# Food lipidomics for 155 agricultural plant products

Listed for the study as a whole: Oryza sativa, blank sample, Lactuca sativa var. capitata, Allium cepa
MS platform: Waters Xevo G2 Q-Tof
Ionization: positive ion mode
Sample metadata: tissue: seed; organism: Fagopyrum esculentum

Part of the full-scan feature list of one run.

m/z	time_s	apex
257.216	102	6.0e2
352.319	102	6.0e2
302.306	102	1.5e3
139.047	102	1.1e3
127.076	102	6.8e2
156.109	102	6.5e2
288.177	103	1.6e3
199.169	103	1.4e3
193.122	103	9.8e2
301.215	103	5.9e2
241.146	104	8.6e2
274.164	104	7.3e2
205.085	104	1.8e3
538.352	104	1.3e3
355.282	104	8.6e2
223.172	104	7.6e2
111.084	104	6.5e2
229.105	104	6.2e2
281.177	105	5.8e2
246.169	105	7.8e2
119.088	105	7.0e2
269.137	106	7.5e2
195.122	106	6.9e2
316.178	106	6.5e2
187.130	106	6.4e2
241.216	106	6.4e2
273.172	106	5.9e2
193.149	106	8.7e2
500.270	106	8.4e2
227.205	106	8.2e2
281.251	106	7.7e2
479.308	106	7.4e2
109.099	106	6.7e2
316.282	106	6.6e2
239.202	106	6.6e2
271.155	106	6.1e2
237.177	106	7.7e2
179.109	106	7.5e2
702.523	106	6.9e2
255.160	107	1.2e3
209.119	107	1.0e3
403.237	107	8.4e2
170.095	107	6.8e2
258.126	107	6.7e2
265.217	107	6.0e2
246.173	107	9.2e2
225.119	107	7.0e2
151.099	107	6.2e2
205.087	107	1.7e3
171.143	107	1.6e3
335.198	107	8.0e2
189.112	107	6.9e2
482.411	107	6.7e2
319.223	107	1.7e3
197.118	107	1.2e3
185.078	107	9.5e2
253.146	107	7.4e2
328.282	107	6.3e2
195.101	108	1.6e3
171.103	108	1.3e3
187.095	108	6.9e2
185.081	108	6.5e2
272.149	108	6.5e2
190.958	108	1.6e3
115.075	108	1.0e3
299.256	108	9.3e2
267.145	108	8.9e2
169.124	108	6.8e2
109.102	108	6.2e2
482.405	108	6.2e2
209.116	108	8.7e2
215.127	108	7.3e2
137.097	108	7.3e2
251.190	108	6.9e2
226.182	108	6.5e2
403.232	108	6.1e2
139.051	109	8.7e2
570.459	109	7.8e2
260.150	109	1.5e3
322.278	109	1.3e3
244.157	109	1.0e3
230.146	109	6.2e2
171.151	109	1.5e3
275.258	109	7.8e2
239.133	109	6.9e2
496.326	109	6.4e2
101.061	109	6.2e2
283.154	109	6.0e2
111.081	109	9.0e2
526.426	109	8.0e2
267.122	109	7.1e2
520.359	109	6.6e2
195.137	110	9.6e2
229.108	110	6.5e2
255.194	110	6.2e2
188.958	110	1.9e3
199.176	110	9.0e2
193.124	110	8.4e2
276.180	110	6.4e2
229.141	110	1.6e3
